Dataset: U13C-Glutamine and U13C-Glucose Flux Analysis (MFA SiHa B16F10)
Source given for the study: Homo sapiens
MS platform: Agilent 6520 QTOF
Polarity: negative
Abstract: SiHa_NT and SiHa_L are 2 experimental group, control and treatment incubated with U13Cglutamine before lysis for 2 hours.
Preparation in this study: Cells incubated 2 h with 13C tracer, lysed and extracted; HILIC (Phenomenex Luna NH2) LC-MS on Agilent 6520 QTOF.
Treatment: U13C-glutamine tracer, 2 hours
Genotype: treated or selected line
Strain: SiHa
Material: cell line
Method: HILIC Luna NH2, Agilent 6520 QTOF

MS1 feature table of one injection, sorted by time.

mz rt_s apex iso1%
276.928 1321 1.5e3 -
168.963 1321 1.5e3 -
308.838 1321 1.1e3 -
273.883 1322 1.8e3 -
613.786 1322 1.4e3 -
595.813 1323 2.0e3 -
285.048 1323 1.5e3 -
503.832 1323 1.2e3 -
438.891 1324 1.0e3 -
340.895 1325 1.8e3 -
390.815 1325 1.0e3 -
491.801 1326 1.5e3 -
603.815 1326 1.2e3 -
332.880 1327 1.6e3 -
561.825 1327 1.4e3 -
312.838 1327 1.1e3 -
537.803 1328 1.7e3 -
98.953 1328 1.4e3 -
248.868 1328 1.2e3 -
193.053 1328 1.1e3 -
562.836 1329 1.2e3 -
372.964 1329 9.8e2 -
551.812 1330 1.5e3 -
1103.391 1330 1.5e3 -
522.846 1330 9.6e2 -
176.923 1331 1.8e3 -
311.093 1331 9.8e2 -
551.700 1332 2.2e3 -
273.883 1332 1.2e3 -
356.847 1332 1.1e3 -
702.798 1332 1.1e3 -
314.887 1333 1.7e3 -
382.904 1333 1.2e3 -
374.857 1334 2.2e3 -
698.768 1334 9.9e2 -
314.880 1335 1.9e3 -
434.972 1335 1.5e3 -
716.766 1335 1.4e3 -
175.957 1335 1.4e3 -
438.884 1335 1.2e3 -
296.882 1335 1.0e3 -
254.961 1336 1.3e3 -
684.787 1337 1.9e3 -
561.817 1337 1.5e3 -
492.799 1337 1.4e3 -
362.897 1337 1.4e3 -
332.877 1337 1.4e3 -
502.837 1338 3.1e3 -
498.853 1339 1.0e3 -
293.046 1340 1.1e3 -
285.050 1341 1.4e3 -
595.804 1342 2.0e3 -
176.929 1343 2.1e3 -
484.880 1343 1.5e3 42
562.825 1343 1.3e3 -
350.859 1345 1.5e3 -
417.870 1346 1.2e3 -
348.859 1347 1.7e3 -
434.970 1347 1.4e3 -
196.993 1347 1.4e3 -
312.838 1347 9.7e2 -
806.986 1348 1.3e3 -
582.813 1348 1.2e3 -
150.940 1348 1.1e3 -
555.813 1348 9.9e2 -
270.931 1349 1.7e3 -
350.912 1349 1.3e3 -
320.888 1349 1.2e3 -
311.088 1349 9.8e2 -
562.835 1350 1.3e3 -
134.974 1350 1.1e3 -
314.884 1351 1.9e3 -
422.862 1351 1.5e3 -
317.892 1353 2.1e3 -
702.793 1353 1.6e3 -
408.832 1353 1.4e3 -
545.846 1353 1.2e3 -
576.823 1353 1.2e3 -
276.879 1354 1.8e3 -
538.802 1354 1.1e3 -
177.037 1355 1.1e3 -
345.013 1355 9.8e2 -
273.884 1356 1.1e3 -
559.809 1357 1.6e3 -
733.771 1357 1.1e3 -
741.759 1357 9.6e2 -
330.997 1358 1.2e3 -
443.868 1358 1.1e3 -
408.825 1359 1.6e3 -
168.964 1359 1.4e3 -
176.980 1359 1.2e3 -
702.801 1360 1.1e3 63
863.750 1360 1.1e3 -
484.877 1360 1.1e3 -
550.767 1361 1.6e3 -
319.888 1362 1.9e3 -
726.790 1363 1.4e3 -
264.004 1363 1.2e3 -
195.031 1363 1.2e3 -
312.837 1363 1.1e3 -
285.100 1363 1.1e3 -
521.847 1364 1.7e3 -
254.957 1365 1.4e3 -
664.781 1365 1.3e3 50
196.995 1365 1.1e3 -
743.768 1365 1.1e3 72
362.897 1366 1.6e3 -
433.295 1366 1.2e3 -
595.808 1367 2.4e3 -
408.829 1367 1.7e3 -
562.844 1367 1.5e3 -
379.909 1368 2.9e3 -
543.855 1369 1.5e3 -
177.038 1370 1.3e3 -
438.888 1370 1.2e3 -
840.744 1370 1.1e3 -
681.793 1371 3.1e3 -
576.820 1372 1.2e3 -
614.785 1372 1.0e3 -
450.780 1373 1.0e3 -
561.819 1374 1.7e3 -
674.795 1374 1.1e3 -
356.847 1374 1.0e3 -
705.991 1375 1.5e3 -
484.880 1376 1.4e3 -
168.965 1377 1.3e3 -
512.794 1377 1.0e3 -
319.890 1378 1.9e3 -
551.817 1378 1.7e3 -
459.826 1378 1.7e3 -
544.846 1379 2.2e3 -
615.722 1379 1.4e3 -
382.901 1379 1.3e3 -
603.816 1379 1.2e3 -
193.058 1379 1.1e3 -
483.883 1379 1.1e3 -
581.814 1380 2.0e3 -
408.823 1380 1.4e3 -
438.885 1380 1.3e3 -
882.746 1380 1.2e3 -
285.095 1380 1.0e3 -
543.849 1381 1.6e3 -
308.080 1381 1.3e3 -
358.880 1382 1.9e3 -
778.774 1382 1.3e3 65
208.068 1383 1.1e3 -
150.940 1383 1.0e3 -
597.820 1384 2.1e3 -
538.801 1384 1.1e3 -
664.787 1386 1.2e3 -
615.724 1386 1.2e3 -
381.905 1387 1.8e3 -
504.840 1387 1.0e3 -
561.813 1388 1.6e3 -
134.971 1388 9.9e2 -
276.925 1389 1.4e3 -
308.077 1389 1.3e3 -
193.055 1389 1.2e3 -
621.825 1390 2.6e3 -
330.848 1390 2.4e3 -
177.041 1390 1.1e3 -
408.829 1391 1.6e3 -
416.269 1391 1.1e3 -
443.869 1391 1.0e3 -
717.765 1391 1.0e3 -
560.807 1392 3.4e3 -
270.932 1392 1.5e3 -
417.873 1392 1.1e3 -
743.759 1392 1.0e3 -
254.905 1393 2.5e3 -
340.893 1393 1.5e3 -
390.816 1393 1.3e3 -
195.913 1393 1.1e3 -
432.833 1394 2.0e3 -
362.896 1394 1.6e3 -
672.752 1394 1.2e3 -
701.799 1395 2.0e3 -
392.849 1395 1.5e3 -
786.759 1395 1.4e3 -
699.796 1396 2.3e3 -
434.971 1396 1.4e3 -
864.740 1397 1.8e3 71
196.994 1397 9.6e2 -
604.813 1398 1.8e3 59
254.956 1398 1.3e3 -
235.921 1398 9.9e2 -
254.907 1399 2.6e3 -
516.825 1399 1.6e3 -
680.792 1399 1.0e3 -
134.973 1399 9.8e2 -
555.817 1400 1.1e3 -
742.758 1401 1.5e3 -
562.839 1401 1.5e3 50
195.032 1401 1.1e3 -
659.791 1402 1.2e3 -
683.790 1403 2.6e3 -
330.898 1403 1.8e3 -
198.956 1403 1.3e3 -
717.760 1403 9.8e2 -
348.859 1404 1.9e3 -
522.841 1404 1.1e3 -
376.857 1404 9.8e2 -
863.744 1405 1.4e3 -
561.821 1406 1.8e3 -
356.846 1406 1.0e3 -
593.779 1407 1.2e3 -
538.943 1407 9.8e2 -
374.854 1408 2.3e3 -
630.793 1408 1.3e3 -
803.769 1408 1.1e3 -
516.817 1409 1.8e3 -
674.795 1409 1.4e3 -
576.820 1409 1.3e3 -
641.783 1409 1.1e3 -
866.739 1409 1.1e3 -
759.769 1410 2.4e3 -
624.819 1410 1.6e3 -
598.821 1410 1.5e3 -
603.815 1410 1.3e3 -
332.885 1411 1.5e3 -
438.882 1411 1.3e3 -
330.997 1411 1.2e3 -
208.934 1411 1.1e3 -
555.809 1411 9.8e2 -
373.868 1412 1.1e3 -
340.897 1413 1.7e3 -
698.765 1413 1.3e3 -
443.870 1413 1.1e3 -
556.810 1413 1.0e3 -
270.932 1416 1.6e3 -
512.797 1416 1.1e3 -
562.828 1417 1.3e3 -
350.913 1417 1.3e3 -
177.040 1417 1.2e3 -
313.901 1417 1.1e3 -
741.760 1417 1.1e3 -
785.765 1418 1.1e3 -
408.824 1419 1.6e3 -
285.096 1419 1.2e3 -
803.770 1419 1.2e3 -
382.905 1419 1.1e3 -
319.888 1420 2.1e3 -
582.811 1420 1.2e3 -
664.784 1421 1.2e3 -
285.046 1422 1.4e3 -
312.985 1424 2.2e3 -
623.822 1424 2.1e3 -
235.923 1424 1.0e3 -
198.954 1426 1.5e3 -
264.006 1426 1.3e3 -
561.810 1427 1.5e3 -
286.914 1427 1.0e3 -
863.742 1428 1.3e3 -
443.870 1429 1.2e3 -
195.034 1429 1.1e3 -
177.039 1429 1.0e3 -
702.798 1430 1.4e3 -
175.957 1430 1.2e3 -
725.791 1430 9.8e2 -
408.831 1431 1.6e3 -
736.768 1431 1.2e3 53
286.912 1431 1.1e3 -
308.075 1432 1.1e3 -
272.089 1432 9.7e2 -
672.756 1433 1.2e3 -
806.765 1433 9.7e2 -
637.786 1434 2.9e3 -
561.820 1434 1.6e3 -
373.864 1434 1.4e3 -
840.742 1434 1.2e3 -
254.955 1435 1.2e3 -
664.780 1436 1.3e3 -
350.916 1437 1.2e3 -
212.912 1438 1.3e3 -
177.035 1438 1.3e3 -
762.765 1439 1.7e3 -
521.843 1439 1.6e3 -
345.015 1439 9.9e2 -
319.886 1440 2.1e3 -
623.822 1440 1.8e3 -
538.801 1440 1.2e3 -
254.907 1441 2.7e3 -
434.974 1441 1.2e3 -
313.898 1441 9.8e2 -
777.773 1442 9.9e2 -
561.820 1443 1.8e3 -
340.895 1443 1.7e3 -
296.879 1443 1.0e3 -
605.812 1443 1.0e3 -
196.993 1444 1.1e3 -
503.835 1444 1.0e3 -
330.896 1445 1.5e3 -
356.850 1445 9.9e2 -
787.755 1445 9.7e2 -
253.021 1446 2.1e3 -
270.932 1447 1.4e3 -
705.992 1447 1.4e3 -
308.076 1447 1.0e3 -
285.048 1448 2.0e3 -
320.886 1448 1.7e3 -
562.838 1448 1.2e3 -
390.820 1448 1.1e3 -
555.813 1448 1.0e3 -
175.957 1449 1.5e3 -
150.941 1449 1.0e3 -
390.814 1449 1.0e3 -
654.756 1450 1.2e3 -
516.821 1451 1.8e3 -
674.795 1451 1.4e3 -
193.054 1451 1.2e3 -
690.767 1451 1.0e3 -
698.759 1452 1.4e3 -
812.748 1452 1.1e3 -
941.720 1454 9.8e2 -
264.008 1455 1.4e3 -
438.882 1455 1.3e3 -
208.936 1455 1.2e3 -
484.879 1455 9.8e2 -
176.931 1456 2.0e3 -
1041.036 1456 9.8e2 -
516.800 1457 2.0e3 -
685.787 1457 1.1e3 -
265.004 1457 9.8e2 -
452.826 1458 1.9e3 -
340.893 1459 1.8e3 -
551.814 1459 1.8e3 -
330.897 1459 1.6e3 -
296.884 1459 1.4e3 -
312.986 1460 2.3e3 -
839.744 1460 1.4e3 -
313.898 1460 1.3e3 -
556.810 1460 1.0e3 -
521.846 1461 1.7e3 -
983.002 1461 1.3e3 -
195.032 1461 1.2e3 -
576.825 1461 1.2e3 -
390.812 1461 1.0e3 -
604.813 1462 1.7e3 -
417.875 1462 1.4e3 -
373.865 1462 1.3e3 -
538.808 1462 1.3e3 -
543.849 1462 1.2e3 -
116.928 1462 1.1e3 -
516.818 1463 1.9e3 -
270.932 1463 1.5e3 -
382.903 1464 1.3e3 -
648.810 1465 1.0e3 -
673.785 1465 1.0e3 -
735.769 1466 1.5e3 -
212.913 1467 1.3e3 -
308.079 1467 1.0e3 -
716.760 1469 1.9e3 -
314.881 1471 2.6e3 -
595.802 1471 2.5e3 -
275.106 1471 1.1e3 -
733.770 1472 1.4e3 -
449.289 1473 1.1e3 -
195.037 1473 9.7e2 -
332.882 1474 2.1e3 -
400.862 1474 1.9e3 26
150.937 1474 1.1e3 -
804.767 1475 1.5e3 -
812.746 1475 1.3e3 -
813.747 1475 1.0e3 -
942.717 1476 1.4e3 -
134.973 1476 1.1e3 -
556.805 1476 1.1e3 -
460.828 1476 1.0e3 -
340.896 1477 1.8e3 -
276.928 1477 1.7e3 -
390.814 1477 1.2e3 -
174.059 1478 1.9e3 -
561.816 1478 1.6e3 -
350.859 1478 1.4e3 -
641.782 1478 1.0e3 64
176.933 1479 2.0e3 -
459.830 1479 1.7e3 -
777.769 1479 1.0e3 -
286.912 1479 1.0e3 -
805.768 1480 1.0e3 -
620.802 1480 9.6e2 -
296.883 1481 1.4e3 -
434.834 1481 1.1e3 -
640.782 1483 2.5e3 -
177.040 1483 1.2e3 -
624.824 1483 9.8e2 -
820.735 1484 1.1e3 -
198.956 1484 1.0e3 -
512.804 1484 1.0e3 -
285.045 1485 1.8e3 -
350.913 1485 1.4e3 -
478.838 1486 2.3e3 -
559.809 1486 2.1e3 -
276.926 1487 1.4e3 -
434.828 1487 1.2e3 -
215.916 1487 9.8e2 -
332.886 1488 1.9e3 -
348.862 1488 1.7e3 -
340.893 1488 1.6e3 -
150.938 1488 1.1e3 -
